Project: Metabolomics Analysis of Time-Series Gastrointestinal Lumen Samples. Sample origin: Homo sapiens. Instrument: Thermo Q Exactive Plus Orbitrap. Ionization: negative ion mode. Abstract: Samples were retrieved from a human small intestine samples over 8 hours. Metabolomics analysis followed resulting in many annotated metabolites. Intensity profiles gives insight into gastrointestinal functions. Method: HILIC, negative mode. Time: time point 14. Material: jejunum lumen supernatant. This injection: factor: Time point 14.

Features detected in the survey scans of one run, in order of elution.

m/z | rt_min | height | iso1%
225.061 | 8.69 | 1.1e5 | -
245.042 | 8.70 | 4.4e5 | 6
131.033 | 8.70 | 1.1e5 | -
346.161 | 8.70 | 8.3e4 | -
127.050 | 8.71 | 5.5e5 | 8
302.100 | 8.71 | 4.9e5 | 8
213.048 | 8.71 | 2.8e5 | -
105.018 | 8.71 | 1.9e5 | -
230.114 | 8.71 | 1.6e5 | -
65.013 | 8.71 | 1.3e5 | -
203.019 | 8.71 | 7.7e4 | -
149.085 | 8.72 | 5.7e5 | -
242.114 | 8.72 | 4.3e5 | 10
313.112 | 8.72 | 3.2e5 | 11
128.034 | 8.72 | 2.2e5 | -
131.075 | 8.72 | 1.6e5 | -
331.994 | 8.72 | 1.2e5 | -
242.079 | 8.72 | 1.2e5 | -
402.163 | 8.72 | 1.2e5 | -
361.172 | 8.72 | 9.3e4 | -
332.145 | 8.72 | 9.2e4 | -
264.108 | 8.72 | 8.8e4 | -
237.061 | 8.72 | 5.9e5 | 8
318.143 | 8.72 | 3.3e5 | 15
89.023 | 8.72 | 3.2e5 | -
543.277 | 8.72 | 2.2e5 | 26
245.033 | 8.72 | 1.7e5 | -
323.175 | 8.72 | 1.1e5 | -
146.057 | 8.72 | 8.9e4 | -
296.161 | 8.72 | 8.8e4 | -
132.081 | 8.72 | 8.0e4 | -
487.177 | 8.73 | 3.5e5 | 19
236.077 | 8.73 | 3.5e5 | 10
105.018 | 8.73 | 2.3e5 | -
492.208 | 8.73 | 2.0e5 | 22
146.044 | 8.73 | 1.9e5 | -
285.989 | 8.73 | 1.1e5 | -
100.932 | 8.74 | 2.5e5 | -
369.102 | 8.75 | 2.9e5 | 15
218.079 | 8.75 | 1.8e5 | -
357.177 | 8.75 | 1.6e5 | 17
294.109 | 8.76 | 1.9e5 | 14
132.866 | 8.77 | 2.0e5 | -
437.166 | 8.77 | 1.8e5 | 20
349.090 | 8.77 | 1.1e5 | -
75.007 | 8.78 | 1.3e5 | -
275.105 | 8.78 | 8.8e4 | -
116.927 | 8.78 | 1.9e5 | -
133.049 | 8.78 | 1.5e5 | 8
106.046 | 8.78 | 1.5e5 | -
172.021 | 8.78 | 1.0e5 | -
265.093 | 8.78 | 1.0e5 | 12
228.098 | 8.79 | 1.1e5 | -
244.962 | 8.79 | 1.1e5 | -
193.070 | 8.79 | 9.1e4 | -
237.096 | 8.80 | 3.2e5 | 7
234.078 | 8.80 | 2.7e5 | 9
247.981 | 8.80 | 2.6e5 | -
75.029 | 8.80 | 2.2e5 | -
449.169 | 8.80 | 2.0e5 | 17
74.023 | 8.80 | 1.1e5 | -
390.869 | 8.80 | 9.3e4 | 33
304.150 | 8.80 | 5.6e5 | 11
253.130 | 8.80 | 3.7e5 | 12
105.018 | 8.80 | 2.6e5 | -
379.100 | 8.80 | 2.3e5 | 14
330.130 | 8.80 | 1.4e5 | 16
343.123 | 8.80 | 1.0e5 | 19
446.150 | 8.80 | 9.3e4 | 24
389.129 | 8.80 | 9.1e4 | -
503.139 | 8.80 | 7.9e4 | -
175.040 | 8.81 | 2.4e5 | -
254.981 | 8.81 | 1.6e5 | -
332.145 | 8.81 | 8.5e4 | -
196.975 | 8.82 | 1.4e5 | -
331.161 | 8.83 | 3.4e5 | 14
89.023 | 8.83 | 3.3e5 | -
105.018 | 8.83 | 2.7e5 | -
290.135 | 8.83 | 2.4e5 | 14
112.984 | 8.84 | 4.2e5 | -
288.119 | 8.84 | 1.3e5 | -
387.187 | 8.84 | 1.1e5 | -
267.145 | 8.84 | 1.0e5 | -
134.063 | 8.85 | 5.7e5 | 5
113.034 | 8.85 | 1.3e5 | -
473.162 | 8.86 | 1.1e5 | 23
273.120 | 8.86 | 8.3e4 | -
105.073 | 8.87 | 2.2e5 | 12
133.065 | 8.87 | 1.2e5 | -
460.204 | 8.87 | 1.1e5 | 19
148.057 | 8.87 | 4.3e5 | 15
107.086 | 8.87 | 1.9e5 | -
130.046 | 8.87 | 1.5e5 | -
492.229 | 8.87 | 8.3e4 | 20
258.181 | 8.88 | 1.1e5 | 17
175.023 | 8.89 | 5.6e5 | 9
105.073 | 8.89 | 5.1e5 | 5
216.098 | 8.89 | 4.8e5 | 9
131.053 | 8.89 | 4.2e5 | -
493.192 | 8.89 | 3.9e5 | 19
130.046 | 8.89 | 2.2e5 | 4
107.086 | 8.89 | 2.1e5 | -
318.099 | 8.89 | 1.2e5 | 18
132.059 | 8.89 | 1.1e5 | -
321.117 | 8.89 | 2.3e5 | 22
488.161 | 8.89 | 2.1e5 | 26
323.130 | 8.89 | 2.0e5 | 12
128.034 | 8.89 | 1.9e5 | -
503.159 | 8.89 | 1.6e5 | 23
131.033 | 8.89 | 1.6e5 | 6
295.102 | 8.89 | 1.5e5 | -
695.203 | 8.89 | 7.7e4 | 29
671.203 | 8.89 | 7.4e4 | 33
323.097 | 8.90 | 3.5e5 | 16
102.054 | 8.90 | 1.6e5 | -
289.992 | 8.90 | 1.5e5 | -
302.135 | 8.90 | 1.3e5 | 9
519.240 | 8.90 | 8.4e4 | -
132.866 | 8.90 | 1.9e5 | -
357.103 | 8.92 | 8.6e4 | 15
89.023 | 8.93 | 3.1e5 | -
131.081 | 8.93 | 1.7e5 | 8
547.236 | 8.94 | 1.7e5 | 28
227.114 | 8.95 | 1.8e5 | 9
369.102 | 8.95 | 8.5e4 | -
112.984 | 8.95 | 5.3e5 | -
174.087 | 8.95 | 4.8e5 | 6
131.081 | 8.95 | 2.3e5 | 6
116.927 | 8.95 | 1.7e5 | -
75.007 | 8.95 | 1.4e5 | -
243.059 | 8.95 | 9.4e4 | -
517.187 | 8.95 | 7.6e4 | -
553.225 | 8.96 | 3.9e5 | 23
105.018 | 8.96 | 2.7e5 | -
281.087 | 8.96 | 1.4e5 | 14
214.047 | 8.98 | 2.5e5 | -
487.102 | 8.98 | 7.6e4 | -
202.082 | 8.99 | 5.9e5 | 8
307.066 | 8.99 | 2.4e5 | 12
132.866 | 8.99 | 2.1e5 | -
491.160 | 8.99 | 1.1e5 | -
544.198 | 8.99 | 8.6e4 | -
455.101 | 9.00 | 2.6e5 | 17
101.023 | 9.00 | 1.7e5 | -
389.117 | 9.00 | 7.7e4 | -
342.111 | 9.01 | 1.1e5 | 27
246.109 | 9.02 | 7.8e4 | -
89.023 | 9.03 | 3.6e5 | -
295.066 | 9.03 | 8.1e4 | -
221.066 | 9.03 | 1.5e5 | -
401.129 | 9.04 | 8.0e4 | 15
89.023 | 9.04 | 3.4e5 | -
305.064 | 9.04 | 1.8e5 | 9
269.087 | 9.04 | 1.6e5 | 11
449.150 | 9.04 | 1.5e5 | 15
508.203 | 9.05 | 8.0e4 | 23
112.984 | 9.05 | 5.0e5 | 3
325.113 | 9.05 | 1.1e5 | 19
521.171 | 9.07 | 4.8e5 | 23
132.866 | 9.08 | 2.1e5 | -
135.028 | 9.09 | 2.2e5 | -
496.204 | 9.09 | 7.7e4 | 22
332.145 | 9.10 | 9.3e4 | -
131.045 | 9.11 | 1.3e5 | -
273.120 | 9.11 | 2.4e5 | 13
357.103 | 9.11 | 2.0e5 | 14
132.866 | 9.11 | 2.0e5 | -
247.043 | 9.11 | 1.3e5 | 10
259.104 | 9.11 | 9.9e4 | 12
112.984 | 9.12 | 5.3e5 | -
356.156 | 9.12 | 2.0e5 | 15
105.018 | 9.12 | 1.7e5 | -
271.103 | 9.12 | 8.3e4 | -
89.023 | 9.13 | 2.8e5 | -
131.045 | 9.13 | 2.4e5 | -
311.037 | 9.13 | 1.1e5 | 14
317.054 | 9.14 | 1.2e5 | 12
135.028 | 9.14 | 3.9e5 | -
247.093 | 9.14 | 2.6e5 | 9
473.199 | 9.14 | 2.0e5 | 16
232.093 | 9.15 | 1.3e5 | 10
221.059 | 9.15 | 8.9e4 | -
112.984 | 9.16 | 5.0e5 | -
379.100 | 9.16 | 1.3e5 | 18
145.060 | 9.16 | 8.6e4 | -
343.123 | 9.16 | 1.7e5 | 16
181.059 | 9.16 | 1.2e5 | -
216.098 | 9.17 | 1.9e5 | 10
246.109 | 9.17 | 1.8e5 | 10
273.978 | 9.17 | 1.6e5 | 17
259.012 | 9.17 | 1.2e5 | -
389.129 | 9.17 | 1.0e5 | 14
276.119 | 9.17 | 8.7e4 | 8
557.132 | 9.18 | 7.9e4 | 30
359.118 | 9.18 | 4.1e5 | -
335.059 | 9.18 | 3.3e5 | 11
533.150 | 9.18 | 3.1e5 | 25
447.134 | 9.18 | 2.9e5 | 18
132.866 | 9.18 | 2.3e5 | -
482.235 | 9.18 | 2.2e5 | 29
